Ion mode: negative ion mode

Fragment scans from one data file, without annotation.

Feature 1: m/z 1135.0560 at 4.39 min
1135.0614 | 100
1126.5570 | 23
1126.0449 | 52
1125.5483 | 38
1077.3563 | 16
921.3819 | 29
920.3702 | 37
769.0877 | 17
738.6431 | 19
420.2318 | 16
330.0262 | 18
279.0942 | 18
252.9058 | 19
244.8228 | 21
215.8069 | 21
172.1505 | 20
164.0149 | 19
141.0169 | 77
118.9696 | 19
116.9727 | 31
61.0852 | 15
59.0139 | 41

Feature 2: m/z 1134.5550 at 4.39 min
1134.5562 | 100
1126.0403 | 50
1125.5436 | 66
920.3660 | 55
699.3568 | 30
261.1236 | 43
171.8794 | 29
162.8899 | 31
141.0171 | 71
124.9438 | 30
116.9727 | 66
92.9280 | 39
59.0139 | 79
52.0737 | 29

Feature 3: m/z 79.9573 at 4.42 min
79.9574 | 100

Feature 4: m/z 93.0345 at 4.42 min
93.0346 | 100

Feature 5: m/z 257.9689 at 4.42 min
257.9687 | 2
172.9914 | 100
93.0346 | 4

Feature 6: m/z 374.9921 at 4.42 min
374.9925 | 12
217.0030 | 100
174.9925 | 11
59.0139 | 14

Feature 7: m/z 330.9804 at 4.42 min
330.9803 | 2
288.8821 | 3
251.0238 | 2
234.9333 | 3
216.9223 | 3
172.9915 | 100
93.0346 | 7
59.0139 | 3

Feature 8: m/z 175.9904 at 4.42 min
175.9905 | 100
133.9854 | 2
132.9819 | 2
131.9727 | 1
117.9286 | 1
96.0421 | 1
94.0380 | 52
93.0346 | 2
81.9533 | 7
60.0172 | 2
59.0139 | 6

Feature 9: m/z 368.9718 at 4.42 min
368.9730 | 4
311.1407 | 3
308.9270 | 2
172.9915 | 100
113.0245 | 3
93.0349 | 4

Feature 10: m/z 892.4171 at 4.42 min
892.4124 | 62
883.9130 | 35
883.4110 | 87
882.9068 | 24
867.1914 | 22
849.9547 | 31
830.1145 | 26
657.3107 | 22
578.7522 | 28
562.9528 | 23
547.7482 | 23
529.9648 | 24
491.0007 | 21
417.3251 | 28
397.2091 | 23
351.7232 | 22
310.1410 | 49
141.0171 | 95
119.9189 | 23
59.0139 | 100

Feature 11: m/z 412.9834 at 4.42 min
352.9320 | 3
330.9807 | 13
330.8921 | 3
310.9228 | 7
288.8817 | 4
270.9261 | 2
217.0033 | 3
176.9887 | 2
172.9915 | 100
113.0245 | 3
93.0349 | 5
59.0138 | 2

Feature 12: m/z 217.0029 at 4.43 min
217.0031 | 97
174.9926 | 54
59.0139 | 100

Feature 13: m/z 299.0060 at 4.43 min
217.0031 | 100
174.9926 | 12
59.0139 | 20

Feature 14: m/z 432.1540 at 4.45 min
432.1520 | 5
372.1328 | 31
350.1510 | 100
308.9271 | 2
306.1606 | 4
221.0932 | 23
214.0990 | 4
203.0828 | 8
163.0876 | 2
85.0408 | 4
74.0249 | 2
71.0252 | 2

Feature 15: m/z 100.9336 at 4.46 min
100.9336 | 100
83.9310 | 1
73.0295 | 4
59.0139 | 1
57.0346 | 3

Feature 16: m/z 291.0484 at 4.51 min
291.0494 | 12
211.0614 | 5
209.0456 | 100
141.0169 | 5
127.0018 | 8
121.0296 | 54
103.1002 | 4
75.0579 | 4
59.0140 | 19

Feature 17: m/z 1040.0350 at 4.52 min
1040.0344 | 35
1031.5271 | 24
452.1815 | 8
376.1256 | 100
310.8620 | 8
175.8012 | 8
141.0169 | 33
116.9726 | 9
59.0138 | 17

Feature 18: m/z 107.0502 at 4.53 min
107.0502 | 100

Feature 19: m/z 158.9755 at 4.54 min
158.9756 | 7
116.9287 | 3
115.9208 | 8
100.9336 | 100

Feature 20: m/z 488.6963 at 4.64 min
464.6866 | 14
459.1879 | 27
458.6871 | 100
394.6567 | 16
394.1570 | 32
377.0906 | 9
325.0186 | 7
299.7233 | 8
256.8579 | 9
243.0146 | 12
220.9714 | 7
198.8382 | 7
161.0113 | 10
118.9698 | 14

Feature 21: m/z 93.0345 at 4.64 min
93.0346 | 100

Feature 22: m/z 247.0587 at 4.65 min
247.0595 | 4
228.8715 | 2
205.0033 | 14
186.9926 | 12
184.9769 | 4
174.9928 | 3
167.0350 | 6
165.0558 | 100
147.0453 | 23
89.0245 | 24
59.0140 | 2

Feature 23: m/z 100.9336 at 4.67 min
100.9337 | 100
73.0296 | 2
59.0139 | 1
57.0346 | 3

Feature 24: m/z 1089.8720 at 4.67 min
1064.6758 | 40
641.4831 | 27
546.1664 | 31
515.8864 | 27
439.9347 | 26
427.7027 | 28
413.7526 | 27
369.8664 | 29
362.6971 | 29
333.3833 | 29
182.0111 | 29
170.9941 | 27
156.0556 | 30
141.0170 | 100
118.9694 | 29
116.9725 | 47
75.0120 | 25
51.0603 | 28

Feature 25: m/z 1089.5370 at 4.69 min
1089.5321 | 24
1080.2018 | 21
1079.8694 | 21
1079.5303 | 36
1073.8538 | 35
459.6813 | 17
425.7343 | 16
420.3380 | 21
411.2757 | 18
323.8820 | 19
271.7568 | 17
244.0773 | 19
141.0171 | 100
134.1610 | 17
116.9726 | 29
76.9430 | 18
59.0139 | 48

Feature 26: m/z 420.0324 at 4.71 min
420.0326 | 31
413.3450 | 7
372.0662 | 100
340.0788 | 8
292.1096 | 93
237.8616 | 8
138.9938 | 8

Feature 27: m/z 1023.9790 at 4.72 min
1023.9815 | 100
942.3604 | 17
855.9486 | 16
847.6660 | 18
815.2942 | 13
337.9948 | 16
310.1414 | 20
234.0112 | 15
141.0171 | 76
118.9697 | 17
116.9727 | 32
106.8454 | 15
98.8573 | 13
59.0139 | 26

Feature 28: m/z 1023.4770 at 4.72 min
1023.4799 | 100
661.3702 | 16
455.4363 | 13
446.1412 | 15
352.0218 | 13
344.0476 | 15
310.1408 | 15
287.0575 | 11
283.2943 | 12
250.1203 | 15
244.2376 | 14
141.0169 | 28
116.9725 | 27
79.1147 | 12
59.0139 | 30

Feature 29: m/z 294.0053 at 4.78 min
212.0025 | 100
132.0455 | 3
80.9653 | 7
79.9575 | 5

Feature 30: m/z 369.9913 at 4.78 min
366.6690 | 2
309.9704 | 37
252.2765 | 2
212.0025 | 99
194.0459 | 32
184.0813 | 3
178.9334 | 100
150.0566 | 11
136.9226 | 3
132.0457 | 3
113.0242 | 3
99.0040 | 2
80.9655 | 7
79.9575 | 10
50.0391 | 2

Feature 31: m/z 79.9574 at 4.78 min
79.9575 | 100

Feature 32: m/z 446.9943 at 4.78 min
446.9945 | 7
304.9727 | 3
282.9474 | 3
212.0024 | 100
201.0258 | 5
200.9450 | 2
118.9696 | 3
80.9653 | 6
79.9575 | 3

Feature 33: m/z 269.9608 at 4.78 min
269.9616 | 3
212.0024 | 100
132.0457 | 2
80.9653 | 8
79.9575 | 4

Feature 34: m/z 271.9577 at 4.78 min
271.9577 | 6
253.9155 | 16
244.2672 | 4
229.9289 | 5
213.9980 | 11
212.0024 | 100
108.0032 | 4
99.8680 | 3
80.9652 | 4
79.9576 | 4
76.9116 | 5

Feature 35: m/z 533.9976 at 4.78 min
391.9747 | 10
375.9954 | 19
374.9902 | 14
309.9706 | 48
298.1535 | 8
283.9165 | 7
260.9368 | 17
218.0065 | 28
217.0030 | 53
212.0025 | 100
178.9338 | 33
168.2018 | 10
151.0488 | 8
141.0172 | 8
105.0035 | 8
102.8873 | 9
88.9175 | 6
59.0140 | 8
50.0542 | 9

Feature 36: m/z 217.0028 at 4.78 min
217.0031 | 100
174.9926 | 51
59.0138 | 92

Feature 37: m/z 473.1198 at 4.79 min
415.7787 | 32
390.9287 | 42
339.3565 | 28
254.0827 | 50
217.0031 | 100
192.8981 | 28
168.0553 | 29
113.0246 | 96
108.9307 | 31
85.0296 | 55
75.0089 | 30
73.0110 | 27
61.9885 | 67
59.0139 | 51
53.0006 | 26

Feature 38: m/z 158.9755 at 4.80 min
158.9757 | 7
116.9287 | 3
115.9209 | 7
100.9337 | 100

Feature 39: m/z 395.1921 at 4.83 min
352.9722 | 32
312.9311 | 45
230.9224 | 62
219.0650 | 50
217.0032 | 100
154.9406 | 54
141.9482 | 25
113.0609 | 45
59.0140 | 72
57.0345 | 29

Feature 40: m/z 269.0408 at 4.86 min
269.0415 | 3
226.9319 | 16
208.9212 | 12
187.0377 | 100
166.9106 | 6
143.0719 | 2
114.0562 | 2
97.0661 | 3
85.0295 | 2
59.0139 | 4
57.0346 | 2
